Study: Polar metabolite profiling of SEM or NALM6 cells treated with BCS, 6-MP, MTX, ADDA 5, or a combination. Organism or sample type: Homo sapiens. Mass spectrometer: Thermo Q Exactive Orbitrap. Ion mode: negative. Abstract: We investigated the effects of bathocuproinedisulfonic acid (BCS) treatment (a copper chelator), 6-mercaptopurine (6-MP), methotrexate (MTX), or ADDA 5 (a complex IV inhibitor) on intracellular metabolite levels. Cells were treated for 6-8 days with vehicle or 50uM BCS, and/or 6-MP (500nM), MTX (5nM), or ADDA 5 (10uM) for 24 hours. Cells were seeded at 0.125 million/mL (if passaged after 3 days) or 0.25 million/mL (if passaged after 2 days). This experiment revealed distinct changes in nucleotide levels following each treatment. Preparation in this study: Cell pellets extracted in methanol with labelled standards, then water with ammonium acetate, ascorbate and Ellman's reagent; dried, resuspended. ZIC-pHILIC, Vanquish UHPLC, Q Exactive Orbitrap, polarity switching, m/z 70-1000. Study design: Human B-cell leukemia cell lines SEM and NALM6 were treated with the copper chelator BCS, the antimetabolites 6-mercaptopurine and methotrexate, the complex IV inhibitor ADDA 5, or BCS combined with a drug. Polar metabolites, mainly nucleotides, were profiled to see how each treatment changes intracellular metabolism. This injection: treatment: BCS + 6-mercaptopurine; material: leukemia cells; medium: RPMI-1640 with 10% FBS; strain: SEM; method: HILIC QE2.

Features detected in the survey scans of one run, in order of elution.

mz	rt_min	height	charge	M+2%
323.983	3.60	2.0e5	-	-
256.047	3.60	2.0e5	-	-
199.961	3.60	2.0e5	-	-
846.592	3.60	1.9e5	-	-
140.037	3.60	1.7e5	-	-
227.202	3.60	1.7e5	-	-
153.960	3.60	1.7e5	-	-
255.233	3.62	1.4e6	1	-
339.084	3.62	2.1e5	-	-
167.990	3.63	2.5e6	1	-
151.965	3.63	2.0e6	-	-
150.987	3.63	1.8e6	-	-
87.009	3.63	9.1e5	-	-
115.005	3.63	8.8e5	-	-
139.991	3.63	8.1e5	-	-
111.058	3.63	7.4e5	-	-
397.947	3.63	6.3e5	-	-
211.073	3.63	5.9e5	-	-
141.021	3.63	3.9e5	-	-
105.020	3.63	3.9e5	-	-
183.042	3.63	3.7e5	-	-
276.980	3.63	3.4e5	-	-
153.990	3.63	3.3e5	-	-
106.737	3.63	3.3e5	-	-
230.963	3.63	3.0e5	-	-
125.999	3.63	2.8e5	-	-
126.991	3.63	2.7e5	-	-
291.983	3.63	2.6e5	-	-
127.969	3.63	2.5e5	-	-
413.942	3.63	2.4e5	-	-
261.966	3.63	2.0e5	-	-
222.983	3.65	2.5e6	-	-
382.948	3.65	2.3e6	-	-
170.959	3.65	2.3e6	-	-
150.003	3.65	1.9e6	-	-
520.964	3.65	1.8e6	1	-
73.029	3.65	1.4e6	-	-
426.907	3.65	1.2e6	-	-
153.008	3.65	1.1e6	-	-
396.997	3.65	9.6e5	-	-
122.008	3.65	7.0e5	-	-
83.014	3.65	6.9e5	-	-
85.030	3.65	6.0e5	-	-
220.019	3.65	6.0e5	-	-
184.980	3.65	5.1e5	-	-
446.971	3.65	4.4e5	-	-
169.015	3.65	4.4e5	-	-
394.754	3.65	4.2e5	-	-
145.015	3.65	4.0e5	-	-
426.899	3.65	3.7e5	-	-
427.168	3.65	3.7e5	-	-
277.995	3.65	3.6e5	-	-
392.986	3.65	3.5e5	-	-
426.700	3.65	3.2e5	-	-
87.045	3.65	2.5e5	-	-
380.056	3.65	2.3e5	-	-
398.956	3.65	2.3e5	-	-
162.003	3.65	2.1e5	-	-
263.955	3.65	2.1e5	-	-
229.977	3.65	2.0e5	-	-
130.024	3.70	1.4e6	-	-
106.997	3.70	1.1e6	-	-
260.923	3.70	6.8e5	-	-
127.005	3.70	6.5e5	-	-
216.934	3.70	5.7e5	-	-
383.951	3.70	5.6e5	-	-
152.037	3.70	4.2e5	-	-
71.014	3.70	3.8e5	-	-
335.947	3.70	3.3e5	-	-
257.870	3.70	2.8e5	-	-
146.074	3.70	2.6e5	-	-
293.176	3.70	2.3e5	-	-
109.989	3.72	2.7e5	-	-
150.003	3.75	2.4e6	-	-
321.985	3.75	2.1e6	1	-
261.996	3.75	2.0e6	-	-
520.964	3.75	1.9e6	-	-
322.981	3.75	1.9e6	-	-
398.968	3.75	1.2e6	-	-
147.021	3.75	1.2e6	-	-
378.989	3.75	1.2e6	-	-
430.928	3.75	1.1e6	-	-
192.031	3.75	1.1e6	-	-
149.999	3.75	1.1e6	-	-
222.983	3.75	9.6e5	-	-
268.046	3.75	7.8e5	-	-
75.009	3.75	6.9e5	-	-
243.990	3.75	6.9e5	-	-
150.991	3.75	6.8e5	-	-
293.953	3.75	5.8e5	-	-
290.957	3.75	5.8e5	-	-
307.131	3.75	4.7e5	-	-
198.003	3.75	4.6e5	-	-
426.707	3.75	4.6e5	-	-
113.962	3.75	4.5e5	-	-
306.844	3.75	4.0e5	-	-
237.052	3.75	2.5e5	-	-
822.913	3.77	2.4e6	-	-
793.943	3.77	1.2e6	-	-
185.961	3.77	7.9e5	-	-
141.957	3.77	6.7e5	-	-
155.964	3.77	6.4e5	-	-
87.885	3.77	6.3e5	-	-
257.955	3.77	5.6e5	-	-
212.018	3.77	3.8e5	-	-
384.944	3.77	3.7e5	-	-
139.965	3.80	5.9e5	-	-
168.014	3.80	5.3e5	-	-
156.967	3.82	7.3e5	-	-
275.987	3.82	6.5e5	-	-
108.977	3.82	4.8e5	-	-
255.063	3.82	3.7e5	-	-
258.087	3.84	5.1e5	-	-
381.970	3.86	2.8e6	-	-
410.960	3.86	2.6e6	-	-
430.929	3.86	7.3e5	-	-
293.968	3.87	2.0e6	-	-
291.957	3.87	1.9e6	-	-
395.179	3.87	1.3e6	-	-
261.974	3.87	1.2e6	-	-
230.995	3.87	5.4e5	-	-
261.966	3.87	5.3e5	-	-
82.030	3.87	5.0e5	-	-
257.874	3.89	1.9e6	-	-
394.760	3.89	1.9e6	-	-
340.954	3.89	1.8e6	-	-
398.967	3.89	1.3e6	-	-
306.971	3.89	1.2e6	-	-
520.963	3.89	1.0e6	-	-
306.845	3.89	5.9e5	-	-
155.964	3.89	3.6e5	-	-
261.222	3.91	3.0e5	-	-
822.913	3.92	2.6e6	-	-
793.941	3.92	2.5e6	-	-
306.967	3.92	2.0e6	-	-
339.961	3.92	1.7e6	-	-
307.001	3.92	1.5e6	-	-
261.958	3.92	1.3e6	-	-
229.016	3.92	9.1e5	-	-
307.128	3.92	9.1e5	-	-
200.957	3.92	7.8e5	-	-
139.030	3.92	6.3e5	-	-
263.972	3.92	3.4e5	-	-
246.969	3.92	2.8e5	-	-
174.985	3.94	2.6e6	-	-
106.997	3.94	2.5e6	-	-
94.996	3.94	2.4e6	-	-
185.961	3.94	1.3e6	-	-
259.971	3.94	1.2e6	-	-
153.990	3.94	1.1e6	-	-
136.053	3.94	8.4e5	-	-
98.025	3.94	7.5e5	-	-
165.998	3.94	5.3e5	-	-
122.026	3.94	5.2e5	-	-
416.947	3.94	4.2e5	-	-
105.020	3.94	3.7e5	-	-
136.005	3.96	2.1e6	-	-
129.032	3.96	8.8e5	-	-
258.024	3.96	8.1e5	-	-
153.008	3.96	8.0e5	-	-
117.021	3.96	7.4e5	-	-
156.967	3.96	5.6e5	-	-
101.025	3.96	5.3e5	-	-
85.004	3.96	4.7e5	-	-
258.030	3.96	4.5e5	-	-
200.975	3.99	7.2e5	-	-
80.980	3.99	5.4e5	-	-
492.933	4.01	1.8e6	-	-
394.758	4.01	1.5e6	-	-
395.179	4.01	1.0e6	-	-
306.843	4.01	6.4e5	-	-
259.966	4.01	4.1e5	-	-
168.047	4.01	9.5e5	-	-
138.981	4.01	9.1e5	-	-
261.966	4.01	6.7e5	-	-
307.130	4.01	6.2e5	-	-
364.992	4.01	6.0e5	-	-
241.974	4.01	5.7e5	-	-
307.009	4.01	5.7e5	-	-
123.988	4.04	1.6e6	-	-
92.014	4.04	1.3e6	-	-
230.996	4.04	7.1e5	-	-
259.963	4.04	6.9e5	-	-
153.989	4.06	1.2e6	-	-
258.998	4.06	9.7e5	-	-
352.981	4.06	8.2e5	-	-
128.965	4.09	1.9e6	-	-
87.885	4.09	1.9e6	-	-
257.939	4.09	1.3e6	-	-
233.977	4.09	1.2e6	-	-
123.016	4.09	1.1e6	-	-
258.020	4.09	8.8e5	-	-
246.969	4.09	7.2e5	-	-
245.039	4.09	5.3e5	-	-
492.932	4.10	1.7e6	-	-
625.951	4.10	1.6e6	-	-
286.972	4.10	5.7e5	-	-
258.187	4.10	2.7e5	-	-
258.013	4.11	7.1e5	-	-
293.968	4.13	1.7e6	-	-
321.985	4.13	1.6e6	-	-
395.995	4.13	1.3e6	-	-
307.126	4.13	9.6e5	-	-
202.988	4.13	2.1e6	-	-
155.977	4.13	1.7e6	-	-
277.944	4.13	1.6e6	-	-
218.991	4.13	1.1e6	-	-
302.967	4.13	7.6e5	-	-
395.169	4.15	1.8e6	-	-
307.000	4.16	2.7e6	-	-
109.042	4.16	2.5e6	-	-
277.996	4.16	1.5e6	-	-
156.002	4.16	1.2e6	-	-
229.976	4.16	1.2e6	-	-
395.015	4.16	1.1e6	-	-
108.005	4.16	1.0e6	-	-
230.995	4.16	9.4e5	-	-
319.970	4.16	5.8e5	-	-
259.971	4.18	2.7e6	-	-
154.997	4.18	2.1e6	-	-
139.024	4.18	2.0e6	-	-
340.954	4.18	1.5e6	-	-
275.012	4.18	9.6e5	-	-
80.980	4.18	7.3e5	-	-
155.968	4.21	2.1e6	-	-
153.990	4.21	1.6e6	-	-
154.982	4.21	1.5e6	-	-
306.843	4.21	1.4e6	-	-
261.989	4.21	1.1e6	-	-
259.094	4.21	9.5e5	-	-
229.895	4.21	9.2e5	-	-
259.874	4.21	7.9e5	-	-
258.874	4.21	7.5e5	-	-
257.951	4.22	1.3e6	-	-
258.028	4.22	9.7e5	-	-
257.876	4.23	2.8e6	-	-
167.006	4.23	2.3e6	-	-
258.008	4.23	2.0e6	-	-
121.042	4.23	1.2e6	-	-
246.969	4.23	7.7e5	-	-
258.998	4.25	1.7e6	-	-
147.016	4.28	2.1e6	-	-
335.017	4.28	2.0e6	-	-
364.992	4.28	1.7e6	-	-
197.007	4.28	1.5e6	-	-
307.128	4.28	1.3e6	-	-
217.983	4.28	1.3e6	-	-
260.094	4.28	1.2e6	-	-
263.972	4.28	1.1e6	-	-
230.079	4.28	8.9e5	-	-
394.923	4.30	1.2e6	-	-
395.995	4.30	1.2e6	-	-
182.010	4.30	2.5e6	-	-
306.971	4.30	2.5e6	-	-
257.955	4.30	2.5e6	-	-
258.011	4.30	1.7e6	-	-
109.042	4.30	1.6e6	-	-
259.963	4.30	1.5e6	-	-
87.996	4.30	1.2e6	-	-
258.873	4.32	8.6e5	-	-
213.988	4.33	1.0e6	-	-
174.003	4.35	2.7e6	-	-
242.005	4.37	1.1e6	-	-
321.985	4.40	2.5e6	-	-
215.988	4.40	2.2e6	-	-
168.047	4.40	2.2e6	-	-
307.128	4.40	2.0e6	-	-
306.843	4.40	1.6e6	-	-
76.748	4.40	1.4e6	-	-
305.979	4.40	1.4e6	-	-
156.002	4.40	1.3e6	-	-
218.991	4.40	1.2e6	-	-
154.995	4.40	1.2e6	-	-
258.876	4.40	1.1e6	-	-
202.014	4.40	9.5e5	-	-
207.983	4.42	2.3e6	-	-
189.980	4.42	2.1e6	-	-
395.008	4.42	2.1e6	-	-
139.031	4.42	1.7e6	-	-
229.975	4.42	1.5e6	-	-
80.965	4.42	1.5e6	-	-
170.959	4.42	1.3e6	-	-
261.974	4.44	1.4e6	-	-
141.986	4.45	1.5e6	-	-
429.936	4.45	1.3e6	-	-
185.988	4.45	1.2e6	-	-
261.990	4.45	1.2e6	-	-
219.983	4.45	1.2e6	-	-
235.978	4.47	2.2e6	-	-
138.970	4.47	2.7e6	-	-
233.978	4.47	2.1e6	-	-
138.944	4.47	1.4e6	-	-
258.020	4.47	9.2e5	-	-
124.988	4.50	2.7e6	-	-
306.962	4.51	1.4e6	-	-
261.222	4.51	8.8e5	-	-
173.008	4.52	2.2e6	-	-
398.956	4.52	2.2e6	-	-
198.015	4.52	2.0e6	-	-
125.999	4.52	1.0e6	-	-
258.873	4.52	1.0e6	-	-
173.027	4.52	9.7e5	-	-
246.969	4.52	6.5e5	-	-
247.984	4.52	6.4e5	-	-
492.933	4.54	1.9e6	-	-
274.000	4.54	1.5e6	-	-
258.024	4.54	1.3e6	-	-
259.964	4.54	1.3e6	-	-
307.130	4.54	1.3e6	-	-
394.924	4.54	1.2e6	-	-
410.960	4.54	8.9e5	-	-
302.015	4.54	8.0e5	-	-
229.016	4.54	2.4e6	-	-
306.971	4.54	2.0e6	-	-
176.019	4.54	1.7e6	-	-
275.013	4.54	1.5e6	-	-
227.012	4.54	8.5e5	-	-
82.996	4.57	2.2e6	-	-
129.021	4.57	1.9e6	-	-
352.981	4.57	1.4e6	-	-
382.947	4.57	1.1e6	-	-
261.990	4.62	1.7e6	-	-
450.008	4.62	9.5e5	-	-
206.991	4.64	2.8e6	-	-
184.024	4.64	2.6e6	-	-
306.848	4.64	6.8e5	-	-
257.951	4.66	1.8e6	-	-
259.871	4.66	1.0e6	-	-
106.042	4.69	2.4e6	-	-
154.982	4.69	1.6e6	-	-
141.986	4.69	1.2e6	-	-
259.094	4.69	1.2e6	-	-
410.960	4.69	9.4e5	-	-
259.963	4.71	1.8e6	-	-
293.968	4.71	6.8e5	-	-
262.983	4.71	2.2e6	-	-
258.012	4.71	1.9e6	-	-
153.990	4.71	1.8e6	-	-
258.187	4.73	5.5e5	-	-
364.992	4.74	2.7e6	-	-
395.177	4.74	2.5e6	-	-
230.995	4.74	1.5e6	-	-
306.842	4.74	1.4e6	-	-
155.977	4.74	1.4e6	-	-
429.936	4.74	1.1e6	-	-
241.975	4.78	2.1e6	-	-
258.028	4.78	1.9e6	-	-
257.951	4.78	1.7e6	-	-
275.013	4.78	1.6e6	-	-
146.008	4.78	1.6e6	-	-
307.130	4.78	1.5e6	-	-
258.020	4.78	1.5e6	-	-
262.977	4.78	1.4e6	-	-
129.021	4.78	1.4e6	-	-
202.014	4.78	1.3e6	-	-
142.964	4.78	1.2e6	-	-
274.000	4.81	1.8e6	-	-
139.030	4.81	1.6e6	-	-
309.993	4.81	1.2e6	-	-
173.008	4.83	2.3e6	-	-
229.016	4.83	2.2e6	-	-
321.985	4.83	2.1e6	-	-
154.998	4.83	1.9e6	-	-
140.992	4.83	1.9e6	-	-
258.012	4.83	1.8e6	-	-
197.007	4.83	1.7e6	-	-
492.932	4.83	1.5e6	-	-
176.019	4.83	1.5e6	-	-
257.947	4.83	1.4e6	-	-
289.983	4.83	1.0e6	-	-
258.096	4.86	2.5e6	-	-
151.995	4.86	1.6e6	-	-
257.933	4.88	1.5e6	-	-
259.966	4.90	2.6e6	-	-
258.969	4.90	1.7e6	-	-
257.943	4.90	1.2e6	-	-
396.934	4.90	9.7e5	-	-
396.175	4.90	7.9e5	-	-
243.985	4.90	2.7e6	-	-
259.094	4.90	1.3e6	-	-
259.872	4.90	1.1e6	-	-
260.093	4.90	1.1e6	-	-
258.999	4.93	1.8e6	-	-
395.995	4.95	1.7e6	-	-
310.986	4.95	9.7e5	-	-
80.980	4.95	9.0e5	-	-
306.843	4.97	2.3e6	-	-
198.015	4.98	2.0e6	-	-
259.966	4.98	2.0e6	-	-
155.977	4.98	1.2e6	-	-
246.969	4.98	1.2e6	-	-
215.988	5.00	2.3e6	-	-
176.985	5.00	2.0e6	-	-
76.748	5.00	1.7e6	-	-
178.988	5.00	1.3e6	-	-
395.008	5.03	2.6e6	-	-
394.915	5.03	2.1e6	-	-
310.977	5.03	1.9e6	-	-
154.995	5.03	1.8e6	-	-
230.995	5.03	1.3e6	-	-
